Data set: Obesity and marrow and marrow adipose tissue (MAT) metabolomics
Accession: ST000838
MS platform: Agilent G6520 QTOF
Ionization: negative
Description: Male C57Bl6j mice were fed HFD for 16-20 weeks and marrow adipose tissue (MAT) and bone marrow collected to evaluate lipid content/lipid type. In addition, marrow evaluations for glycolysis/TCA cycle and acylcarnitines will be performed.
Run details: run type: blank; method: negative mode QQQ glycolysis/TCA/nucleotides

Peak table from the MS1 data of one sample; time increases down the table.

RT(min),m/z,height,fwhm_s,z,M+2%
10.64,346.093,9.1e2,34,-,-
10.64,500.251,6.8e2,8,-,-
10.64,504.280,6.5e2,7,-,-
10.64,635.359,6.2e2,80,-,-
10.64,468.242,5.6e2,38,-,-
10.66,516.276,6.5e2,17,-,-
10.66,697.350,6.4e2,66,-,-
10.66,499.272,5.6e2,12,-,-
10.68,372.140,7.8e2,12,-,-
10.68,313.907,5.5e2,12,-,-
10.69,119.021,8.7e2,9,-,-
10.69,421.226,7.6e2,22,-,-
10.69,172.841,6.4e2,29,-,-
10.69,177.037,6.2e2,6,-,-
10.69,729.359,6.1e2,19,-,-
10.69,434.975,6.1e2,52,-,-
10.71,211.932,9.0e2,21,-,-
10.71,330.085,7.7e2,73,-,-
10.71,663.345,7.3e2,20,-,-
10.71,234.994,6.2e2,9,-,-
10.71,490.276,6.0e2,9,-,-
10.72,330.919,1.0e3,7,-,-
10.72,227.202,1.0e3,64,-,-
10.72,671.334,6.7e2,17,-,-
10.72,514.273,5.4e2,11,-,-
10.74,502.253,9.1e2,12,-,-
10.74,263.057,9.0e2,38,-,-
10.74,275.106,6.9e2,15,-,-
10.74,500.257,6.8e2,26,-,-
10.74,391.117,6.7e2,20,-,-
10.76,291.101,6.2e2,12,-,-
10.76,504.269,5.7e2,11,-,-
10.77,501.267,1.1e3,8,-,-
10.77,250.042,9.7e2,11,-,-
10.77,270.903,7.8e2,42,-,-
10.77,396.864,6.7e2,10,-,-
10.77,419.208,5.8e2,19,-,-
10.79,488.274,1.1e3,15,-,-
10.79,356.996,9.9e2,74,-,-
10.79,257.927,9.8e2,48,-,-
10.79,360.140,7.9e2,42,-,-
10.79,328.018,7.6e2,5,-,-
10.79,311.173,6.0e2,8,-,-
10.79,545.289,5.6e2,9,-,-
10.81,326.024,1.1e3,22,-,-
10.81,212.930,7.5e2,48,-,-
10.81,445.232,6.7e2,8,-,-
10.81,340.037,6.7e2,76,-,-
10.81,297.031,6.6e2,19,-,-
10.81,543.291,6.4e2,14,-,-
10.81,689.361,5.6e2,13,-,-
10.81,337.897,5.5e2,16,-,-
10.82,330.922,1.1e3,42,-,-
10.82,372.136,1.1e3,57,-,-
10.82,502.257,1.0e3,59,-,-
10.82,389.126,1.0e3,14,-,-
10.82,430.976,5.8e2,47,-,-
10.82,370.870,5.7e2,56,-,-
10.84,198.956,8.8e2,40,-,-
10.84,377.090,6.1e2,17,-,-
10.84,260.923,5.5e2,12,-,-
10.86,313.912,7.1e2,21,-,-
10.86,484.240,6.6e2,55,-,-
10.87,253.019,8.2e2,6,-,-
10.87,198.953,7.6e2,10,-,-
10.87,727.367,6.0e2,14,-,-
10.89,259.924,8.6e2,20,-,-
10.89,473.261,8.1e2,21,-,-
10.89,343.108,7.3e2,16,-,-
10.89,415.176,6.9e2,12,-,-
10.91,346.090,9.3e2,10,-,-
10.91,180.991,8.7e2,54,-,-
10.91,505.277,7.3e2,26,-,-
10.91,311.911,7.0e2,8,-,-
10.91,462.269,6.4e2,17,-,-
10.91,423.096,6.0e2,33,-,-
10.92,516.273,6.6e2,6,-,-
10.92,545.298,5.7e2,9,-,-
10.94,513.296,1.1e3,24,-,-
10.94,527.280,8.2e2,33,-,-
10.94,446.232,7.8e2,13,-,-
10.94,528.275,7.7e2,15,-,-
10.94,132.868,5.9e2,19,-,-
10.94,699.360,5.4e2,14,-,-
10.96,515.284,1.2e3,81,-,-
10.96,119.024,8.5e2,11,-,-
10.96,230.986,8.2e2,24,-,-
10.96,431.178,7.4e2,37,-,-
10.96,543.282,7.1e2,13,-,-
10.96,500.253,6.0e2,9,-,-
10.96,514.277,5.6e2,13,-,-
10.97,463.270,9.0e2,43,-,-
10.97,346.101,6.2e2,14,-,-
10.97,330.089,6.0e2,13,-,-
10.99,290.909,9.7e2,116,-,-
10.99,314.908,9.4e2,27,-,-
10.99,326.026,8.9e2,7,-,-
10.99,374.140,8.2e2,14,-,-
10.99,622.329,7.6e2,11,-,-
10.99,415.181,7.4e2,12,-,-
10.99,460.229,6.1e2,37,-,-
11.01,517.273,1.0e3,31,-,-
11.01,198.955,8.5e2,44,-,-
11.01,663.353,6.6e2,11,-,-
11.01,445.223,6.5e2,12,-,-
11.01,275.104,5.5e2,6,-,-
11.02,488.273,1.2e3,45,-,-
11.02,317.094,1.1e3,50,-,-
11.02,332.919,7.7e2,53,-,-
11.02,431.187,6.7e2,21,-,-
11.02,337.899,6.4e2,12,-,-
11.02,208.075,5.6e2,8,-,-
11.04,486.254,1.2e3,102,-,-
11.04,330.974,7.8e2,12,-,-
11.04,527.272,6.9e2,6,-,-
11.04,358.155,6.1e2,17,-,-
11.06,402.998,1.1e3,128,-,-
11.06,367.063,8.8e2,15,-,-
11.06,333.110,6.7e2,11,-,-
11.06,504.288,6.3e2,15,-,-
11.06,338.896,6.2e2,7,-,-
11.07,330.922,1.2e3,44,-,-
11.07,471.256,1.0e3,74,-,-
11.07,727.357,8.0e2,28,-,-
11.07,541.285,5.8e2,32,-,-
11.09,155.866,7.9e2,77,-,-
11.09,445.230,6.9e2,24,-,-
11.09,530.294,6.5e2,5,-,-
11.11,326.022,1.1e3,14,-,-
11.11,415.175,7.7e2,10,-,-
11.11,272.886,7.5e2,67,-,-
11.11,490.276,6.9e2,18,-,-
11.11,343.103,6.1e2,8,-,-
11.11,328.022,5.5e2,22,-,-
11.12,390.129,9.2e2,48,-,-
11.12,458.220,7.6e2,41,-,-
11.12,265.149,5.9e2,19,-,-
11.14,543.294,6.4e2,8,-,-
11.14,545.290,6.0e2,23,-,-
11.14,459.213,5.8e2,21,-,-
11.16,314.906,9.9e2,16,-,-
11.16,586.342,8.2e2,24,-,-
11.16,446.230,7.1e2,15,-,-
11.16,319.092,6.7e2,10,-,-
11.17,389.123,1.2e3,33,-,-
11.17,313.911,6.8e2,12,-,-
11.17,306.061,6.4e2,24,-,-
11.17,514.285,6.0e2,7,-,-
11.17,462.258,5.9e2,8,-,-
11.19,501.263,1.1e3,42,-,-
11.19,517.278,9.7e2,37,1,-
11.19,528.288,5.7e2,13,-,-
11.21,311.907,8.2e2,31,-,-
11.21,423.093,6.5e2,35,-,-
11.21,348.092,6.1e2,47,-,-
11.21,348.876,6.0e2,64,-,-
11.21,405.000,6.0e2,8,-,-
11.22,270.899,7.2e2,9,-,-
11.22,358.159,7.0e2,38,-,-
11.22,380.976,6.9e2,68,-,-
11.24,253.016,8.3e2,13,-,-
11.24,338.898,6.4e2,81,-,-
11.26,330.084,8.1e2,31,-,-
11.26,402.154,5.4e2,7,-,-
11.27,367.068,8.9e2,12,-,-
11.27,346.091,8.2e2,8,-,-
11.27,180.991,8.1e2,32,-,-
11.27,697.349,7.3e2,64,1,-
11.27,374.140,6.7e2,23,-,-
11.27,516.271,6.6e2,10,-,-
11.31,275.058,8.0e2,7,-,-
11.32,330.976,6.9e2,14,-,-
11.32,433.293,6.9e2,12,-,-
11.32,195.034,6.4e2,17,-,-
11.32,421.226,6.4e2,30,-,-
11.32,335.906,6.0e2,26,-,-
11.34,171.139,9.3e2,15,-,-
11.34,337.900,7.4e2,31,-,-
11.34,325.183,6.9e2,12,-,-
11.35,346.877,9.4e2,46,-,-
11.35,473.265,6.7e2,8,-,-
11.35,230.987,6.0e2,33,-,-
11.37,317.097,1.2e3,16,-,-
11.37,515.277,1.1e3,15,-,-
11.37,661.372,7.6e2,49,-,-
11.37,431.178,7.1e2,24,-,-
11.37,753.378,6.6e2,67,-,-
11.39,504.271,7.2e2,6,-,-
11.40,531.290,8.6e2,51,-,-
11.40,360.144,8.5e2,6,-,-
11.40,514.285,6.8e2,7,-,-
11.40,671.336,6.6e2,109,1,-
11.40,209.066,6.3e2,31,-,-
11.40,311.171,5.5e2,11,-,-
11.42,346.096,8.5e2,9,-,-
11.42,727.363,7.2e2,75,-,-
11.42,505.279,5.8e2,13,-,-
11.44,530.304,8.0e2,23,-,-
11.44,433.176,6.1e2,14,-,-
11.45,663.345,7.1e2,38,-,-
11.45,291.094,6.0e2,11,-,-
11.47,317.092,8.7e2,8,-,-
11.47,257.931,7.9e2,9,-,-
11.47,635.357,7.6e2,91,-,-
11.47,516.279,6.7e2,14,-,-
11.47,291.102,5.8e2,22,-,-
11.47,343.110,5.6e2,19,-,-
11.49,415.180,7.6e2,18,-,-
11.49,365.892,6.0e2,60,-,-
11.50,415.184,7.4e2,17,-,-
11.50,330.084,6.4e2,12,-,-
11.52,326.022,1.1e3,57,-,-
11.52,367.069,6.5e2,6,-,-
11.52,374.144,6.3e2,34,-,-
11.52,193.054,5.9e2,22,-,-
11.54,341.034,9.6e2,83,-,-
11.54,259.922,7.2e2,11,-,-
11.54,445.237,6.4e2,9,-,-
11.55,304.065,1.1e3,41,-,-
11.55,372.137,9.3e2,43,-,-
11.55,280.982,6.3e2,7,-,-
11.55,174.839,6.2e2,57,-,-
11.57,472.255,1.1e3,7,-,-
11.57,227.203,9.1e2,18,-,-
11.57,311.908,8.0e2,18,-,-
11.57,346.097,7.7e2,23,-,-
11.57,462.271,7.1e2,9,-,-
11.57,500.254,6.5e2,22,-,-
11.57,586.346,6.5e2,30,-,-
11.57,446.238,6.0e2,32,-,-
11.59,458.225,6.6e2,43,-,-
11.59,180.990,5.9e2,11,-,-
11.60,389.121,1.1e3,15,-,-
11.60,335.903,8.5e2,19,-,-
11.60,530.295,7.5e2,8,-,-
11.62,297.033,6.0e2,22,-,-
11.64,250.985,8.5e2,8,-,-
11.64,490.271,6.5e2,13,-,-
11.64,505.273,5.6e2,14,-,-
11.64,290.074,5.6e2,8,-,-
11.65,289.098,8.0e2,10,-,-
11.65,419.208,5.8e2,7,-,-
11.67,484.235,5.6e2,6,-,-
11.69,488.279,1.1e3,16,-,-
11.69,513.294,1.0e3,41,-,-
11.69,135.896,6.4e2,15,-,-
11.69,528.284,5.6e2,25,-,-
11.70,529.295,1.1e3,9,-,-
11.70,517.278,9.1e2,45,-,-
11.72,360.143,7.1e2,34,-,-
11.72,499.274,5.9e2,12,-,-
11.72,212.932,5.7e2,4,-,-
11.72,211.935,5.7e2,6,-,-
11.74,198.957,8.7e2,8,-,-
11.74,504.277,7.2e2,14,-,-
11.74,172.842,5.8e2,6,-,-
11.75,396.866,8.8e2,66,-,-
11.75,431.184,5.6e2,8,-,-
11.75,505.282,5.5e2,8,-,-
11.77,346.882,7.3e2,7,-,-
11.79,462.263,6.2e2,18,-,-
11.80,208.070,7.1e2,8,-,-
11.82,198.955,9.2e2,32,-,-
11.84,490.279,5.6e2,12,-,-
11.85,317.097,8.9e2,31,-,-
11.85,431.176,7.7e2,14,-,-
11.85,290.906,7.7e2,7,-,-
11.85,367.067,7.5e2,31,-,-
11.85,460.237,7.5e2,9,-,-
11.85,212.929,7.3e2,23,-,-
11.85,474.248,7.0e2,63,-,-
11.85,531.291,5.8e2,12,-,-
11.87,389.127,1.0e3,19,-,-
11.87,356.998,6.5e2,15,-,-
11.87,119.027,5.5e2,8,-,-
11.87,358.159,5.4e2,11,-,-
11.89,517.285,6.8e2,10,-,-
11.90,530.310,7.2e2,30,-,-
11.90,663.344,6.6e2,31,-,-
11.90,291.102,6.4e2,5,-,-
11.90,358.155,5.5e2,27,-,-
11.92,513.296,1.2e3,26,-,-
11.92,446.231,7.7e2,15,-,-
11.92,289.098,6.5e2,15,-,-
11.92,586.336,6.2e2,14,-,-
11.94,502.260,9.5e2,38,-,-
11.94,326.026,9.1e2,9,-,-
11.94,212.933,6.5e2,10,-,-
11.94,623.323,5.9e2,42,-,-
11.95,290.909,1.0e3,76,-,-
11.95,471.262,6.5e2,18,-,-
11.95,396.870,5.7e2,11,-,-
11.97,314.909,7.5e2,10,-,-
11.97,346.095,5.8e2,22,-,-
11.97,116.073,5.7e2,35,-,-
11.98,250.034,7.0e2,7,-,-
12.00,505.279,6.2e2,14,-,-
12.02,208.072,8.8e2,25,-,-
12.02,330.091,5.4e2,18,-,-
12.03,253.018,7.2e2,8,-,-
12.03,697.355,6.8e2,8,-,-
12.03,419.208,5.4e2,16,-,-
12.05,250.985,9.7e2,6,-,-
12.05,269.250,7.0e2,24,-,-
12.05,330.976,6.9e2,14,-,-
12.07,490.272,7.2e2,14,-,-
12.07,445.234,7.0e2,10,-,-
12.07,661.372,6.7e2,36,-,-
12.08,488.278,1.2e3,41,-,-
12.08,502.266,8.4e2,9,-,-
12.08,227.201,7.9e2,23,-,-
12.08,516.280,5.5e2,18,-,-
12.10,330.922,9.9e2,37,-,-
12.10,458.220,8.2e2,12,-,-
12.10,195.033,6.1e2,7,-,-
12.10,193.054,5.8e2,14,-,-
12.12,473.264,6.4e2,19,-,-
12.12,586.348,6.2e2,12,-,-
12.12,396.865,6.2e2,5,-,-
12.12,460.229,6.1e2,17,-,-
12.13,372.134,7.0e2,10,-,-
12.13,304.061,6.3e2,8,-,-
12.15,250.980,7.6e2,24,-,-
12.15,531.293,7.4e2,11,-,-
12.15,433.289,5.6e2,9,-,-
12.18,396.869,7.0e2,15,-,-
12.20,248.047,9.7e2,16,-,-
12.20,488.273,9.2e2,10,-,-
12.20,304.065,5.7e2,15,-,-
12.20,446.231,5.6e2,7,-,-
12.20,499.275,5.5e2,24,-,-
12.22,261.057,8.4e2,50,-,-
12.22,505.275,6.1e2,11,-,-
12.23,356.999,5.8e2,15,-,-
12.25,515.289,8.9e2,8,-,-
12.30,157.123,7.3e2,25,-,-
12.33,462.272,5.5e2,10,-,-
12.33,396.863,5.5e2,7,-,-
12.38,136.892,8.0e2,17,-,-
12.42,365.889,6.4e2,32,-,-
12.42,279.231,5.5e2,11,-,-
12.43,370.872,8.3e2,30,-,-
12.43,445.238,6.1e2,12,-,-
12.43,663.351,5.7e2,35,-,-
12.45,269.248,5.7e2,28,-,-
12.47,502.260,7.1e2,35,-,-
12.52,119.034,1.0e3,55,-,-
12.53,211.935,5.7e2,15,-,-
12.55,488.277,1.1e3,23,-,-
12.55,116.072,8.5e2,18,-,-
12.55,272.884,5.5e2,6,-,-
12.58,502.268,6.5e2,16,-,-
12.58,415.177,5.8e2,10,-,-
12.60,515.285,9.2e2,13,-,-
12.60,341.031,5.7e2,10,-,-
12.63,290.911,8.1e2,11,-,-
12.65,330.919,7.0e2,10,-,-
12.66,530.314,7.6e2,6,-,-
12.66,504.288,5.6e2,13,-,-
12.68,513.299,8.3e2,19,-,-
12.68,248.045,6.8e2,25,-,-
12.68,331.101,6.8e2,20,-,-
12.70,290.909,8.1e2,9,-,-
12.70,445.233,5.7e2,8,-,-
12.71,249.114,9.0e2,22,-,-
12.71,208.071,6.4e2,14,-,-
12.71,269.251,5.7e2,7,-,-
12.73,490.279,6.1e2,23,-,-
12.75,241.218,8.5e2,64,-,-
12.75,370.868,5.5e2,6,-,-
12.75,407.281,5.4e2,18,-,-
12.76,463.270,9.8e2,67,-,-
12.78,293.892,6.7e2,65,-,-
12.86,486.256,1.1e3,40,-,-
12.86,171.140,5.9e2,18,-,-
12.88,248.043,8.7e2,12,-,-
12.88,269.251,5.9e2,15,-,-
12.91,444.242,1.1e3,34,-,-
12.93,513.295,8.1e2,19,-,-
12.95,211.932,5.6e2,24,-,-
12.98,314.907,6.6e2,12,-,-
12.98,272.886,6.0e2,44,-,-
12.98,294.889,6.0e2,8,-,-
12.98,445.230,5.5e2,10,-,-
13.00,505.278,6.3e2,51,-,-
13.01,515.285,1.1e3,50,-,-
13.05,486.251,7.5e2,6,-,-
13.06,212.932,6.7e2,26,-,-
13.10,446.232,5.5e2,8,-,-
13.13,112.051,6.9e2,3,-,-
13.13,294.892,6.1e2,15,-,-
13.13,458.230,5.5e2,13,-,-
13.15,388.137,7.2e2,24,-,-
13.15,530.317,6.2e2,7,-,-
13.15,250.978,6.0e2,10,-,-
13.15,352.859,5.6e2,18,-,-
13.16,227.202,8.5e2,104,-,-
13.16,330.923,5.6e2,16,-,-
13.16,471.255,5.6e2,8,-,-
13.18,490.279,6.2e2,10,-,-
